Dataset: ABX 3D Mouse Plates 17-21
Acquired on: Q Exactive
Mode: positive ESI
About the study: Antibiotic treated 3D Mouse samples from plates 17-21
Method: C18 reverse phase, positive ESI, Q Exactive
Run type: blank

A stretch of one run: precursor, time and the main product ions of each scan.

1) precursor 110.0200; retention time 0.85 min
{"peaks": [[69.9342, 8.2], [72.9375, 5.6], [77.9989, 17.9], [87.0041, 100.0], [88.0042, 9.4], [96.0094, 6.4], [97.0096, 5.3]]}

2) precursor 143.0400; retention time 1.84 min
{"peaks": [[60.9870, 4.2], [78.9971, 7.4], [79.0179, 7.7], [84.9597, 58.3], [97.0076, 21.8], [102.0129, 11.7], [102.9703, 6.6], [118.9672, 9.7], [120.0235, 100.0]]}

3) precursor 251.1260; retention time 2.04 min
{"peaks": [[59.0495, 10.4], [61.0208, 6.0], [139.1129, 6.4], [191.0706, 13.1], [193.0835, 24.5], [196.1460, 5.8], [206.8348, 8.2], [226.9551, 6.7], [228.9506, 12.1], [251.1259, 100.0]]}

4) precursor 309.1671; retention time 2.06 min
{"peaks": [[86.0964, 4.9], [132.8398, 5.6], [245.0710, 7.1], [309.1661, 100.0]]}

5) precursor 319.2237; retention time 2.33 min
{"peaks": [[71.9941, 5.4], [80.0495, 10.4], [136.0331, 4.9], [177.8872, 5.2], [254.8444, 8.4], [256.2646, 7.0], [319.2234, 100.0]]}

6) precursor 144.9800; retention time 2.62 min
{"peaks": [[62.9294, 20.4], [103.9555, 12.6], [121.9661, 100.0], [144.9821, 4.6]]}

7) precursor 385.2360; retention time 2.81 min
{"peaks": [[57.0702, 5.0], [128.1066, 10.5], [385.2354, 100.0]]}

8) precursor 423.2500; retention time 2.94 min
{"peaks": [[116.9720, 26.4], [116.9846, 27.5], [131.0001, 12.3], [145.0161, 12.3], [158.9955, 37.7], [167.0365, 12.1], [170.9950, 9.6], [173.0103, 45.2], [174.9902, 65.3], [177.0055, 47.7], [185.0116, 19.1], [187.0253, 10.8], [189.0059, 73.8], [191.0211, 11.9], [195.0676, 26.7], [199.0263, 22.6], [203.0213, 23.5], [217.0367, 9.5], [341.1992, 68.2], [359.2100, 100.0], [377.2182, 47.7], [395.2301, 12.2]]}

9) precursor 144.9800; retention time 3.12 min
{"peaks": [[62.9294, 19.4], [103.9555, 12.0], [121.9661, 100.0], [144.9822, 4.4]]}

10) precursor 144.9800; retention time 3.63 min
{"peaks": [[62.9295, 18.1], [103.9555, 11.8], [121.9661, 100.0], [144.9821, 4.3]]}

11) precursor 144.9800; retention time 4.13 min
{"peaks": [[62.9295, 20.4], [103.9556, 12.2], [121.9662, 100.0], [144.9821, 5.1]]}

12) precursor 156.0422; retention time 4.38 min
{"peaks": [[50.0373, 4.5], [72.8832, 5.1], [74.0969, 12.9], [74.9378, 6.9], [94.1315, 5.2], [112.1457, 6.8], [115.9640, 56.4], [130.0634, 12.3], [133.9752, 5.8], [156.0422, 100.0]]}

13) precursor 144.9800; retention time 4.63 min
{"peaks": [[62.9295, 17.0], [103.9555, 11.0], [121.9661, 100.0], [144.9821, 4.9]]}

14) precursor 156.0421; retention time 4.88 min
{"peaks": [[59.0082, 6.3], [74.0967, 9.6], [74.9381, 11.3], [92.9481, 9.8], [115.9641, 55.8], [133.9749, 6.2], [156.0422, 100.0]]}

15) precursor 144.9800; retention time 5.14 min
{"peaks": [[62.9294, 18.0], [103.9555, 10.8], [121.9661, 100.0], [144.9818, 4.9]]}

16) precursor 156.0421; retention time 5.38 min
{"peaks": [[74.0967, 20.2], [74.9377, 8.3], [115.9640, 41.1], [130.0628, 5.0], [133.9755, 5.4], [156.0421, 100.0]]}

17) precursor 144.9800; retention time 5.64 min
{"peaks": [[62.9294, 19.4], [103.9555, 12.9], [121.9661, 100.0], [144.9821, 4.8]]}

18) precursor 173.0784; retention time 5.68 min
{"peaks": [[60.9496, 4.9], [118.9678, 7.6], [132.0806, 24.5], [150.9564, 6.3], [165.9240, 5.9], [173.0783, 100.0]]}

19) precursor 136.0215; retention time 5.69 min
{"peaks": [[70.9418, 3.0], [119.0597, 2.1], [136.0215, 100.0]]}

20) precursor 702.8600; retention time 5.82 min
{"peaks": [[90.9766, 53.6], [158.9640, 59.4], [226.9515, 100.0], [362.9258, 11.9]]}

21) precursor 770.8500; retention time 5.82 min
{"peaks": [[90.9765, 49.1], [158.9640, 44.5], [226.9515, 100.0], [226.9730, 4.4], [362.9260, 8.8]]}

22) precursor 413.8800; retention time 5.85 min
{"peaks": [[64.9779, 19.9], [90.9766, 100.0], [115.9344, 4.3], [158.9649, 26.1], [297.2814, 5.5], [332.3570, 4.2]]}

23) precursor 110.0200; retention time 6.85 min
{"peaks": [[69.9342, 12.8], [72.9374, 4.1], [77.9989, 15.8], [87.0041, 100.0], [88.0041, 7.7], [96.0093, 9.1]]}

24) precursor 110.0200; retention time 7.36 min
{"peaks": [[69.9342, 9.0], [72.9374, 4.6], [77.9989, 13.6], [87.0041, 100.0], [88.0043, 9.5], [96.0092, 9.2]]}

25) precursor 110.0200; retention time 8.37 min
{"peaks": [[69.9344, 6.0], [77.9989, 21.6], [87.0041, 100.0], [88.0042, 7.7], [90.9476, 4.9], [96.0093, 10.7]]}

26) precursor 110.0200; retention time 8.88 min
{"peaks": [[69.9343, 5.5], [72.9375, 4.9], [77.9989, 16.8], [87.0041, 100.0], [88.0042, 9.0], [90.9478, 5.7], [96.0092, 9.0], [97.0096, 5.0]]}

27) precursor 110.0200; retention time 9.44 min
{"peaks": [[72.9375, 6.3], [77.9988, 17.4], [87.0041, 100.0], [88.0044, 7.4], [96.0094, 5.6]]}

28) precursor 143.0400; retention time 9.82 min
{"peaks": [[78.9971, 5.9], [79.0180, 5.2], [84.9597, 55.3], [97.0076, 20.9], [102.0129, 11.5], [102.9702, 7.6], [118.9674, 9.6], [120.0235, 100.0]]}

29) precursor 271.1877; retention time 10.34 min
{"peaks": [[248.8788, 4.0], [254.2470, 22.9], [271.1875, 100.0]]}

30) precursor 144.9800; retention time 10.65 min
{"peaks": [[62.9294, 19.1], [103.9555, 12.2], [121.9661, 100.0], [144.9821, 4.5]]}
